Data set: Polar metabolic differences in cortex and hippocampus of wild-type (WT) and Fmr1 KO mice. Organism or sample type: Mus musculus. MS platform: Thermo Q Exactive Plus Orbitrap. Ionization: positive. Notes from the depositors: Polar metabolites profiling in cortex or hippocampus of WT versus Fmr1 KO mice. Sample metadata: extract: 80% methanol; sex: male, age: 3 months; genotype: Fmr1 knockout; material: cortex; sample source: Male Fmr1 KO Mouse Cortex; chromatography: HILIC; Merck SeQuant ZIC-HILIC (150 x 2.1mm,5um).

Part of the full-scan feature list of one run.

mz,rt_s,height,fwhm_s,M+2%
987.937,678,2.6e5,16,-
989.819,678,2.3e5,23,-
985.113,678,2.3e5,12,-
987.406,678,2.3e5,16,-
933.330,678,1.8e5,17,-
991.290,678,1.7e5,6,-
985.172,678,1.6e5,19,-
931.828,678,1.4e5,14,-
932.442,678,1.3e5,17,-
109.842,678,1.3e5,25,-
103.753,678,1.3e5,23,-
109.836,678,1.2e5,22,-
319.197,678,7.9e4,14,-
353.003,678,7.3e4,13,-
236.998,678,7.0e4,12,-
103.728,678,6.0e4,7,-
840.649,679,4.6e5,6,-
884.999,679,4.5e5,17,-
932.942,679,4.3e5,16,-
130.086,679,4.0e5,20,-
933.053,679,3.1e5,30,-
885.104,679,3.0e5,14,-
934.331,679,2.8e5,16,-
883.735,679,2.6e5,20,-
988.057,679,2.3e5,17,-
883.788,679,2.3e5,20,-
936.051,679,2.2e5,16,-
984.292,679,2.1e5,14,-
984.995,679,2.0e5,17,-
985.758,679,1.9e5,17,-
233.149,679,1.7e5,16,-
985.643,679,1.5e5,13,-
989.702,679,1.5e5,22,-
936.277,679,1.4e5,20,-
839.698,679,1.3e5,17,-
103.759,679,1.2e5,22,-
252.072,679,1.0e5,19,-
607.087,679,8.7e4,9,-
931.218,681,2.1e5,10,-
934.941,681,2.1e5,16,-
486.063,681,1.9e5,15,-
406.145,681,1.8e5,23,-
985.405,681,1.7e5,13,-
931.774,681,1.5e5,22,-
989.584,681,1.2e5,17,-
884.946,682,6.3e5,17,-
932.774,682,3.8e5,13,-
840.299,682,2.6e5,25,-
935.051,682,1.9e5,20,-
990.698,682,1.7e5,9,-
990.759,682,1.7e5,19,-
885.156,682,1.7e5,15,-
929.665,682,1.6e5,22,-
935.660,682,1.5e5,13,-
989.292,682,1.1e5,28,-
930.213,682,1.0e5,14,-
144.138,682,1.0e5,60,-
269.211,682,9.3e4,58,-
101.060,682,7.4e4,10,-
628.067,682,7.3e4,6,-
157.079,684,4.8e5,15,-
840.449,684,3.7e5,28,-
606.084,684,3.7e5,17,-
934.996,684,2.7e5,7,-
527.034,684,2.2e5,16,-
215.154,684,1.9e5,9,-
129.102,684,7.8e4,6,-
991.172,685,2.1e5,20,-
931.274,685,1.5e5,16,-
284.043,685,1.1e5,12,-
191.139,687,2.1e5,19,-
652.999,688,1.9e5,9,-
931.330,688,1.7e5,22,-
693.656,690,6.8e5,14,-
715.869,690,5.3e5,16,-
672.697,690,5.0e5,14,-
792.785,690,4.5e5,19,-
672.727,690,3.8e5,13,-
887.678,690,3.2e5,12,-
766.135,690,3.0e5,10,-
672.061,690,2.4e5,9,-
693.155,690,2.3e5,19,-
739.865,691,6.8e5,16,-
792.498,691,5.8e5,6,-
822.036,691,5.4e5,12,-
715.837,691,5.3e5,14,-
693.875,691,4.9e5,16,-
792.712,691,4.2e5,9,-
853.574,691,4.2e5,13,-
218.150,691,4.2e5,20,-
765.515,691,4.1e5,14,-
853.459,691,3.4e5,12,-
652.852,691,3.3e5,12,-
821.810,691,3.0e5,19,-
887.596,691,3.0e5,6,-
739.598,691,2.8e5,14,-
693.906,691,2.4e5,16,-
792.427,691,2.1e5,10,-
716.289,691,1.9e5,22,-
741.965,691,1.9e5,16,-
276.155,691,1.5e5,13,-
716.388,691,1.1e5,9,-
672.757,692,6.4e5,19,-
739.731,692,6.4e5,16,-
765.274,692,6.3e5,12,-
693.719,692,6.1e5,14,-
765.413,692,5.4e5,10,-
792.677,692,5.0e5,16,-
740.033,692,4.9e5,12,-
672.543,692,4.4e5,6,-
887.716,692,4.0e5,14,-
853.536,692,3.8e5,12,-
652.941,692,3.6e5,13,-
853.419,692,3.1e5,13,-
715.518,692,3.1e5,7,-
964.515,692,3.0e5,16,-
739.332,692,2.5e5,15,-
742.431,692,2.5e5,17,-
672.818,692,2.3e5,17,-
634.230,692,2.1e5,25,-
693.593,694,7.2e5,16,-
672.788,694,7.0e5,13,-
924.495,694,6.5e5,7,-
821.998,694,5.6e5,13,-
887.637,694,5.4e5,13,-
693.562,694,5.2e5,14,-
792.534,694,4.8e5,19,-
853.498,694,4.5e5,13,-
765.481,694,4.3e5,12,-
964.822,694,3.6e5,10,-
693.251,694,3.2e5,10,-
716.160,694,3.2e5,28,-
634.287,694,3.1e5,19,-
853.650,694,3.1e5,19,-
716.257,694,2.7e5,14,-
924.580,694,2.5e5,12,-
693.750,695,6.4e5,10,-
765.239,695,5.4e5,20,-
821.775,695,5.3e5,14,-
821.961,695,5.3e5,17,-
821.923,695,5.3e5,13,-
696.247,695,4.4e5,6,-
887.556,695,4.2e5,10,-
792.748,695,4.0e5,12,-
964.734,695,3.4e5,10,-
653.029,695,3.0e5,12,-
115.087,695,2.8e5,28,-
652.824,695,2.8e5,10,-
634.315,695,2.3e5,15,-
988.290,695,2.2e5,31,-
924.539,695,2.2e5,12,-
693.094,695,2.0e5,16,-
887.795,695,1.9e5,13,-
715.579,695,1.8e5,16,-
988.174,695,1.6e5,32,-
716.032,697,7.1e5,14,-
716.129,697,4.8e5,16,-
424.102,697,4.7e5,20,-
742.531,697,4.7e5,9,-
693.813,697,4.7e5,14,-
739.697,697,4.5e5,9,-
964.604,697,4.3e5,6,-
964.690,697,4.1e5,13,-
765.551,697,3.5e5,14,-
739.265,697,2.7e5,10,-
715.387,697,2.5e5,13,-
853.342,697,2.4e5,16,-
765.204,698,5.8e5,16,-
672.848,698,4.9e5,17,-
822.071,698,4.2e5,14,-
742.563,698,3.4e5,16,-
652.912,698,3.4e5,14,-
768.064,698,3.2e5,9,-
693.530,698,3.0e5,19,-
768.031,698,2.1e5,12,-
853.729,698,1.3e5,9,-
739.965,700,6.3e5,17,-
768.100,700,3.6e5,14,-
792.461,700,3.1e5,17,-
742.465,700,2.9e5,9,-
718.674,700,2.5e5,16,-
987.642,700,1.8e5,31,-
824.883,700,1.7e5,10,-
672.606,701,6.1e5,20,-
715.934,701,5.3e5,19,-
716.193,701,4.6e5,13,-
693.844,701,4.3e5,10,-
696.122,701,3.5e5,9,-
964.778,701,3.5e5,10,-
768.134,701,3.4e5,9,-
742.599,701,3.1e5,12,-
964.864,701,2.6e5,19,-
718.544,701,2.4e5,15,-
793.354,701,2.2e5,15,-
718.740,701,1.9e5,10,-
696.187,701,1.5e5,10,-
341.003,703,6.7e5,20,-
718.642,703,4.2e5,16,-
740.064,703,2.8e5,10,-
675.090,703,2.2e5,10,-
